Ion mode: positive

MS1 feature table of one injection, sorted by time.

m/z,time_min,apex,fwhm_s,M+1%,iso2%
616.310,6.98,8.3e0,4,-,-
208.948,6.98,4.5e0,9,-,-
112.521,6.98,7.1e0,4,-,-
200.000,6.98,6.1e0,5,-,-
109.022,6.98,6.0e0,5,-,-
1746.746,6.98,3.0e0,4,-,-
182.991,6.99,1.1e1,4,-,-
100.511,7.00,1.7e1,17,-,-
147.971,7.00,3.0e0,4,-,-
497.147,7.02,2.7e1,5,-,-
140.998,7.02,7.8e0,4,-,-
179.079,7.03,5.1e0,4,-,-
757.243,7.04,3.0e0,3,-,-
114.971,7.04,9.1e0,4,-,-
101.049,7.04,4.1e0,6,-,-
169.985,7.05,1.6e1,5,-,-
143.962,7.05,1.4e1,5,-,-
330.091,7.05,1.1e1,4,-,-
139.988,7.06,1.5e1,5,-,-
111.984,7.07,2.0e1,9,-,-
117.962,7.07,1.0e1,4,-,-
186.966,7.09,3.5e1,3,-,-
100.012,7.09,5.1e0,12,-,-
141.962,7.10,4.0e1,11,-,-
145.937,7.10,1.5e1,4,-,-
559.273,7.10,1.4e1,4,-,-
115.971,7.11,2.0e1,4,-,-
113.015,7.11,6.2e0,4,-,-
528.162,7.12,2.3e1,6,-,-
213.162,7.13,2.2e1,4,-,-
178.129,7.13,6.1e0,3,-,-
360.280,7.14,3.0e1,5,-,-
235.176,7.14,1.9e1,4,-,-
311.230,7.14,1.9e1,5,-,-
681.420,7.14,1.4e1,3,-,-
111.082,7.14,6.1e0,4,-,-
159.120,7.15,2.2e1,5,-,-
123.118,7.15,3.0e0,3,-,-
307.089,7.15,3.1e1,3,-,-
115.967,7.16,1.2e1,4,-,-
111.522,7.16,1.0e1,5,-,-
163.042,7.16,9.1e0,4,-,-
241.890,7.18,1.0e1,2,-,-
143.962,7.20,1.2e1,7,-,-
145.930,7.20,1.1e1,4,-,-
598.333,7.21,8.1e0,3,-,-
563.267,7.21,3.0e0,5,-,-
110.021,7.22,2.4e1,11,-,-
111.983,7.22,2.1e1,3,-,-
420.234,7.23,8.1e0,4,-,-
186.960,7.24,3.7e1,3,-,-
303.897,7.24,1.2e1,4,-,-
115.964,7.26,1.2e1,5,-,-
137.136,7.26,8.1e0,6,-,-
102.032,7.26,7.1e0,8,-,-
102.094,7.26,5.1e0,6,-,-
102.125,7.26,3.0e0,4,-,-
112.965,7.27,1.3e1,6,-,-
102.016,7.27,6.1e0,4,-,-
127.973,7.27,5.1e0,2,-,-
100.513,7.28,1.1e1,7,-,-
112.521,7.30,6.1e0,3,-,-
137.992,7.30,4.1e0,5,-,-
678.224,7.30,3.0e0,6,-,-
102.097,7.31,4.1e0,3,-,-
111.988,7.31,1.7e1,8,-,-
115.972,7.33,1.7e1,2,-,-
185.988,7.33,6.1e0,5,-,-
143.963,7.34,1.6e1,5,-,-
1461.515,7.35,5.1e0,4,-,-
139.989,7.36,1.5e1,6,-,-
331.085,7.36,9.1e0,3,-,-
125.966,7.36,5.1e0,6,-,-
543.266,7.37,6.1e0,4,-,-
158.005,7.37,2.7e1,10,-,-
159.968,7.39,1.4e1,9,-,-
231.059,7.39,8.0e0,4,-,-
110.019,7.41,2.5e1,10,-,-
102.090,7.41,5.1e0,3,-,-
112.526,7.42,5.1e0,4,-,-
101.009,7.42,3.0e0,4,-,-
154.999,7.43,1.7e1,7,-,-
226.174,7.43,5.1e0,4,-,-
115.969,7.46,2.0e1,8,-,-
241.889,7.46,1.8e1,4,-,-
112.960,7.46,1.3e1,8,-,-
117.938,7.48,5.9e0,6,-,-
145.977,7.48,4.1e0,4,-,-
147.124,7.49,3.0e1,6,-,-
112.965,7.49,1.6e1,4,-,-
139.992,7.49,1.5e1,10,-,-
143.964,7.49,1.1e1,9,-,-
142.976,7.49,4.1e0,4,-,-
147.117,7.50,2.8e1,5,-,-
156.963,7.51,9.1e0,5,-,-
126.962,7.51,4.1e0,3,-,-
186.968,7.52,3.9e1,6,-,-
238.067,7.52,1.9e1,3,-,-
145.931,7.52,1.6e1,4,-,-
111.530,7.52,8.1e0,4,-,-
112.019,7.53,3.2e1,14,-,-
171.997,7.53,1.3e1,4,-,-
130.008,7.53,7.1e0,3,-,-
177.133,7.54,2.3e1,4,-,-
114.976,7.54,1.2e1,6,-,-
389.181,7.54,1.2e1,4,-,-
159.122,7.55,2.8e1,6,-,-
308.097,7.55,1.9e1,5,-,-
377.318,7.55,6.1e0,5,-,-
135.117,7.56,1.7e1,6,-,-
426.174,7.56,1.6e1,4,-,-
213.158,7.58,3.3e1,5,-,-
612.301,7.58,2.8e1,5,-,-
115.964,7.58,1.7e1,2,-,-
151.117,7.59,7.7e0,6,-,-
131.972,7.61,3.0e0,4,-,-
115.970,7.63,1.5e1,7,-,-
169.984,7.63,1.2e1,4,-,-
126.962,7.63,8.1e0,3,-,-
140.999,7.63,4.1e0,5,-,-
600.321,7.64,1.6e1,4,-,-
105.070,7.64,1.6e1,4,-,-
119.089,7.65,3.1e1,6,-,-
385.175,7.65,1.8e1,3,-,-
167.148,7.65,1.6e1,6,-,-
717.412,7.65,1.3e1,3,-,-
496.213,7.65,1.2e1,5,-,-
236.072,7.65,9.1e0,5,-,-
601.327,7.66,3.7e1,4,-,-
133.106,7.66,3.0e1,6,-,-
453.281,7.66,2.4e1,5,-,-
237.151,7.66,2.4e1,8,-,-
167.151,7.66,1.4e1,7,-,-
604.329,7.66,6.1e0,4,-,-
868.335,7.66,5.6e0,5,-,-
162.144,7.67,4.1e1,6,-,-
121.105,7.67,2.2e1,4,-,-
123.081,7.67,1.1e1,6,-,-
115.078,7.67,8.5e0,3,-,-
113.015,7.67,7.1e0,6,-,-
153.992,7.67,6.1e0,3,-,-
280.101,7.68,2.6e1,8,-,-
105.075,7.68,1.5e1,7,-,-
137.133,7.69,2.8e1,5,-,-
236.082,7.69,1.1e1,5,-,-
120.092,7.69,7.1e0,4,-,-
184.957,7.69,4.1e0,4,-,-
749.323,7.69,2.0e1,5,-,-
185.154,7.69,5.1e0,4,-,-
227.137,7.71,1.2e1,4,-,-
112.959,7.71,9.9e0,5,-,-
101.072,7.71,7.1e0,4,-,-
1461.516,7.71,5.1e0,4,-,-
102.012,7.71,3.9e0,3,-,-
311.099,7.71,3.0e0,5,-,-
297.100,7.73,1.5e1,4,-,-
115.965,7.75,1.5e1,6,-,-
139.996,7.75,1.4e1,4,-,-
239.074,7.75,1.1e1,4,-,-
111.517,7.75,8.1e0,6,-,-
127.965,7.75,6.4e0,6,-,-
140.964,7.75,4.1e0,4,-,-
133.102,7.76,1.6e1,3,-,-
137.989,7.78,6.1e0,5,-,-
200.003,7.80,5.1e0,4,-,-
110.021,7.80,2.6e1,11,-,-
126.965,7.80,5.1e0,5,-,-
111.986,7.81,2.2e1,10,-,-
149.958,7.81,1.2e1,5,-,-
114.969,7.81,9.8e0,5,-,-
184.990,7.82,1.2e1,5,-,-
258.890,7.82,9.1e0,5,-,-
213.897,7.82,4.1e0,5,-,-
158.004,7.83,1.7e1,5,-,-
176.984,7.83,5.1e0,3,-,-
159.969,7.85,8.0e0,4,-,-
171.997,7.86,1.5e1,7,-,-
410.809,7.86,3.0e0,5,-,-
110.019,7.86,1.9e1,7,-,-
115.970,7.86,1.2e1,5,-,-
241.891,7.87,1.7e1,10,-,-
154.993,7.88,1.6e1,5,-,-
156.966,7.89,1.1e1,9,-,-
114.976,7.89,8.7e0,5,-,-
633.222,7.89,4.1e0,3,-,-
684.268,7.90,1.7e1,5,-,-
299.245,7.90,1.6e1,2,-,-
576.206,7.90,8.1e0,5,-,-
105.962,7.90,3.0e0,4,-,-
505.297,7.91,2.3e1,6,-,-
609.321,7.91,8.1e0,4,-,-
100.009,7.91,8.1e0,3,-,-
607.322,7.91,2.6e1,7,-,-
102.037,7.92,4.5e0,6,-,-
115.967,7.93,1.8e1,18,-,-
139.992,7.93,1.7e1,7,-,-
679.279,7.93,1.4e1,6,-,-
159.970,7.93,1.3e1,3,-,-
100.511,7.94,2.1e1,9,-,-
641.256,7.94,1.6e1,6,-,-
548.296,7.94,1.1e1,4,-,-
137.994,7.94,9.1e0,7,-,-
609.298,7.94,6.1e0,5,-,-
602.370,7.95,1.6e1,6,-,-
112.959,7.95,1.2e1,4,-,-
524.270,7.95,3.0e0,3,-,-
143.960,7.96,1.6e1,4,-,-
102.095,7.96,6.1e0,4,-,-
146.983,7.96,3.0e0,6,-,-
258.898,7.97,1.5e1,6,-,-
283.254,7.97,2.2e1,6,-,-
547.315,7.97,1.5e1,6,-,-
569.331,7.97,9.1e0,4,-,-
129.042,7.97,3.0e0,2,-,-
163.995,7.99,3.0e0,5,-,-
100.014,8.00,5.1e0,5,-,-
185.997,8.01,5.1e0,5,-,-
101.513,8.01,4.1e0,3,-,-
156.977,8.02,1.4e1,3,-,-
303.898,8.02,8.1e0,5,-,-
153.009,8.02,3.0e0,6,-,-
679.286,8.02,1.4e1,4,-,-
636.249,8.02,1.4e1,5,-,-
311.123,8.02,4.5e0,4,-,-
101.014,8.02,4.1e0,4,-,-
532.313,8.03,6.1e0,4,-,-
102.010,8.03,5.1e0,8,-,-
102.129,8.04,5.1e0,7,-,-
550.333,8.05,3.4e1,3,-,-
169.980,8.05,2.2e1,5,-,-
111.523,8.05,1.5e1,6,-,-
149.032,8.05,5.1e0,5,-,-
102.514,8.05,4.1e0,3,-,-
124.960,8.05,4.1e0,4,-,-
182.981,8.06,2.1e1,7,-,-
142.962,8.06,4.1e0,4,-,-
213.887,8.07,4.1e0,4,-,-
149.960,8.08,1.0e1,3,-,-
141.968,8.08,4.1e1,2,-,-
282.230,8.08,3.0e0,6,-,-
637.245,8.08,3.0e0,3,-,-
110.023,8.09,2.7e1,17,-,-
241.890,8.10,1.4e1,8,-,-
114.974,8.12,1.2e1,3,-,-
182.974,8.13,8.1e0,5,-,-
100.016,8.13,6.1e0,6,-,-
145.984,8.13,5.1e0,3,-,-
111.984,8.13,1.8e1,2,-,-
143.963,8.13,1.1e1,4,-,-
139.020,8.13,6.1e0,4,-,-
185.984,8.13,5.4e0,4,-,-
111.520,8.14,1.4e1,3,-,-
158.009,8.14,1.3e1,4,-,-
167.984,8.15,3.0e0,3,-,-
139.992,8.16,1.6e1,7,-,-
146.977,8.16,4.1e0,5,-,-
161.974,8.16,3.0e0,3,-,-
102.510,8.18,5.1e0,5,-,-
112.960,8.19,9.9e0,4,-,-
188.983,8.21,3.0e0,5,-,-
114.974,8.22,1.0e1,4,-,-
101.508,8.22,4.1e0,7,-,-
147.952,8.22,3.8e0,3,-,-
110.020,8.23,2.6e1,5,-,-
112.956,8.23,1.0e1,4,-,-
113.017,8.23,7.1e0,4,-,-
101.068,8.23,5.1e0,5,-,-
102.102,8.23,4.2e0,5,-,-
155.003,8.24,1.5e1,4,-,-
213.906,8.26,6.0e0,4,-,-
163.992,8.27,5.1e0,7,-,-
182.985,8.28,1.4e1,5,-,-
175.153,8.28,6.1e0,5,-,-
258.898,8.29,1.0e1,4,-,-
102.013,8.29,5.1e0,7,-,-
130.008,8.30,1.2e1,5,-,-
149.951,8.30,5.1e0,5,-,-
117.969,8.30,7.1e0,4,-,-
138.972,8.30,4.5e0,10,-,-
140.966,8.30,4.2e0,6,-,-
286.900,8.30,3.0e0,3,-,-
115.968,8.32,2.0e1,6,-,-
145.936,8.32,1.8e1,7,-,-
143.962,8.33,1.7e1,7,-,-
159.968,8.33,1.7e1,17,-,-
241.891,8.34,1.8e1,6,-,-
110.022,8.35,2.0e1,7,-,-
112.961,8.35,1.6e1,7,-,-
129.963,8.35,3.4e0,5,-,-
149.020,8.35,3.0e0,5,-,-
208.951,8.35,6.1e0,2,-,-
110.522,8.35,5.1e0,5,-,-
185.999,8.37,4.1e0,5,-,-
193.160,8.37,4.1e0,4,-,-
184.986,8.39,1.9e1,3,-,-
117.962,8.40,7.1e0,6,-,-
112.518,8.41,8.1e0,13,-,-
243.905,8.41,5.2e0,3,-,-
140.997,8.41,6.1e0,4,-,-
124.972,8.42,4.1e0,8,-,-
497.329,8.43,7.9e0,5,-,-
102.038,8.43,5.1e0,4,-,-
154.991,8.44,2.1e1,6,-,-
171.997,8.44,1.2e1,6,-,-
114.971,8.45,8.3e0,7,-,-
142.964,8.45,7.1e0,13,-,-
158.158,8.45,6.1e0,4,-,-
208.945,8.46,4.1e0,4,-,-
102.091,8.46,4.1e0,4,-,-
182.989,8.47,1.6e1,7,-,-
139.989,8.49,1.6e1,5,-,-
131.970,8.49,5.1e0,6,-,-
101.074,8.49,4.1e0,5,-,-
114.079,8.49,3.0e0,5,-,-
153.981,8.50,6.1e0,4,-,-
172.000,8.51,1.8e1,7,-,-
111.522,8.51,1.4e1,4,-,-
169.985,8.52,1.8e1,3,-,-
110.020,8.52,2.9e1,17,-,-
100.513,8.53,2.6e1,9,-,-
182.978,8.54,1.6e1,5,-,-
113.020,8.54,8.1e0,3,-,-
213.912,8.54,3.0e0,5,-,-
147.967,8.56,4.1e0,5,-,-
112.962,8.57,1.3e1,6,-,-
101.072,8.57,7.1e0,5,-,-
158.006,8.58,1.6e1,2,-,-
260.896,8.58,4.5e0,3,-,-
176.974,8.59,6.1e0,5,-,-
139.993,8.60,2.3e1,11,-,-
182.982,8.60,1.7e1,6,-,-
115.965,8.61,1.1e1,5,-,-
111.523,8.62,1.4e1,4,-,-
124.960,8.62,9.0e0,4,-,-
127.979,8.62,4.1e0,5,-,-
169.981,8.63,1.5e1,4,-,-
137.991,8.63,9.8e0,7,-,-
154.999,8.63,1.6e1,7,-,-
126.965,8.63,9.1e0,4,-,-
147.972,8.63,5.2e0,3,-,-
149.961,8.66,9.1e0,4,-,-
110.522,8.66,5.1e0,4,-,-
241.887,8.67,1.7e1,5,-,-
156.975,8.68,1.4e1,6,-,-
141.001,8.68,1.4e1,5,-,-
167.985,8.68,3.0e0,5,-,-
130.014,8.69,9.2e0,5,-,-
147.970,8.70,4.1e0,5,-,-
112.956,8.71,1.2e1,4,-,-
124.964,8.71,5.1e0,3,-,-
151.992,8.71,3.0e0,4,-,-
100.512,8.72,2.0e1,5,-,-
171.999,8.72,1.4e1,7,-,-
112.522,8.72,9.1e0,3,-,-
102.508,8.72,3.0e0,5,-,-
143.960,8.74,1.5e1,4,-,-
169.983,8.74,1.5e1,6,-,-
101.072,8.74,8.1e0,13,-,-
187.960,8.74,6.1e0,7,-,-
111.985,8.74,2.4e1,10,-,-
259.902,8.74,4.1e0,5,-,-
171.150,8.74,4.1e0,5,-,-
241.890,8.76,1.3e1,5,-,-
171.994,8.76,1.3e1,4,-,-
102.087,8.76,4.1e0,4,-,-
126.965,8.78,5.1e0,4,-,-
112.520,8.79,1.2e1,3,-,-
115.966,8.80,1.9e1,9,-,-
111.523,8.80,1.3e1,23,-,-
131.971,8.80,6.1e0,6,-,-
130.009,8.81,6.1e0,6,-,-
102.128,8.81,4.7e0,2,-,-
157.029,8.81,3.0e0,3,-,-
113.020,8.83,9.1e0,3,-,-
101.007,8.83,3.0e0,7,-,-
143.965,8.84,1.5e1,6,-,-
159.970,8.84,1.4e1,8,-,-
101.509,8.84,4.1e0,6,-,-
138.987,8.85,6.1e0,3,-,-
110.521,8.85,4.1e0,5,-,-
156.969,8.85,1.2e1,6,-,-
199.992,8.85,6.1e0,4,-,-
201.002,8.85,6.0e0,4,-,-
100.016,8.85,4.2e0,7,-,-
110.021,8.86,3.0e1,12,-,-
158.005,8.86,1.5e1,9,-,-
171.999,8.86,1.2e1,3,-,-
102.027,8.86,9.1e0,3,-,-
111.986,8.88,2.2e1,7,-,-
303.889,8.88,1.1e1,4,-,-
102.505,8.88,3.0e0,6,-,-
125.973,8.90,6.6e0,5,-,-
146.980,8.91,6.1e0,2,-,-
138.988,8.91,6.1e0,6,-,-
127.972,8.91,4.0e0,5,-,-
102.512,8.91,3.0e0,4,-,-
169.984,8.92,1.8e1,9,-,-
258.904,8.92,1.0e1,4,-,-
117.936,8.92,6.0e0,4,-,-
154.996,8.94,1.9e1,5,-,-
